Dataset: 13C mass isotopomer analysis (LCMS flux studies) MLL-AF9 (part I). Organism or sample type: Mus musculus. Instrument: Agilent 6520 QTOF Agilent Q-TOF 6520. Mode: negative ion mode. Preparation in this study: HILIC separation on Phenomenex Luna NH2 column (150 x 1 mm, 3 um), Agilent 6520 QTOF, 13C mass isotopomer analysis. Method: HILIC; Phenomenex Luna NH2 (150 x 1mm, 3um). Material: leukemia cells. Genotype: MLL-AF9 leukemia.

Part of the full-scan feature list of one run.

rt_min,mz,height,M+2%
3.48,279.055,1.9e3,-
3.50,687.610,1.7e3,-
3.50,689.487,1.7e3,-
3.50,679.543,1.3e3,-
3.52,714.492,4.9e3,-
3.52,760.531,2.7e3,-
3.52,716.501,1.7e3,-
3.52,368.250,1.3e3,-
3.53,661.559,2.0e3,-
3.53,816.531,1.8e3,-
3.53,231.213,1.3e3,-
3.55,733.522,3.2e3,-
3.55,688.492,3.0e3,-
3.55,447.134,1.9e3,-
3.55,280.050,1.5e3,-
3.57,759.528,5.2e3,-
3.57,353.048,4.5e3,-
3.57,199.131,1.6e3,-
3.57,220.041,1.2e3,-
3.58,864.544,2.5e3,-
3.58,193.055,2.4e3,-
3.60,507.272,5.0e3,-
3.60,838.553,3.3e3,-
3.60,193.053,2.4e3,-
3.60,229.203,1.7e3,-
3.60,825.565,1.6e3,-
3.60,849.627,1.2e3,-
3.62,742.505,3.5e3,-
3.62,365.248,1.7e3,-
3.62,368.246,1.4e3,-
3.63,689.490,1.6e3,-
3.65,225.184,1.6e3,-
3.65,326.035,1.4e3,-
3.67,865.542,1.4e3,-
3.67,825.551,1.3e3,-
3.68,768.523,4.1e3,-
3.68,481.256,3.9e3,-
3.68,299.257,3.4e3,-
3.68,758.533,3.1e3,-
3.68,723.508,2.2e3,-
3.70,345.099,2.0e3,-
3.70,390.824,1.6e3,-
3.72,715.503,2.2e3,-
3.72,793.530,1.2e3,-
3.72,295.153,1.2e3,-
3.73,789.543,5.3e3,-
3.73,244.162,1.6e3,-
3.75,172.956,1.4e3,-
3.77,271.149,1.3e3,-
3.78,753.536,1.4e3,-
3.78,323.070,1.2e3,-
3.82,257.173,1.7e3,-
3.83,815.540,2.8e3,-
3.83,132.091,1.4e3,-
3.83,272.100,1.3e3,-
3.85,309.172,3.3e3,-
3.85,693.472,2.8e3,-
3.85,780.524,2.6e3,-
3.88,749.522,4.1e3,-
3.88,388.824,1.7e3,-
3.88,395.094,1.7e3,-
3.88,716.517,1.6e3,-
3.90,185.153,4.3e3,-
3.92,659.556,4.4e3,-
3.92,168.065,1.9e3,-
3.92,901.543,1.9e3,-
3.92,806.530,1.2e3,-
3.93,445.130,2.4e3,-
3.93,329.150,2.3e3,-
3.93,221.153,1.8e3,-
3.93,390.825,1.4e3,-
3.93,630.386,1.3e3,-
3.95,289.060,2.1e3,-
3.95,136.016,1.4e3,-
3.97,267.160,4.2e3,-
3.97,781.533,1.7e3,-
3.97,236.104,1.5e3,-
3.97,223.168,1.3e3,-
3.98,286.100,2.1e3,-
3.98,271.152,1.6e3,-
4.00,389.302,3.1e3,-
4.02,487.399,1.7e3,-
4.02,227.198,1.6e3,-
4.02,151.040,1.5e3,-
4.02,220.145,1.4e3,-
4.03,814.536,5.3e3,-
4.03,365.251,1.6e3,-
4.07,235.179,4.0e3,-
4.07,800.543,2.0e3,-
4.07,822.461,1.9e3,-
4.07,777.541,1.7e3,-
4.07,702.554,1.4e3,-
4.07,687.598,1.3e3,-
4.07,825.532,1.2e3,-
4.08,700.528,1.8e3,-
4.08,480.176,1.7e3,-
4.08,839.545,1.4e3,-
4.08,349.080,1.2e3,-
4.10,271.225,3.1e3,-
4.10,465.343,1.4e3,-
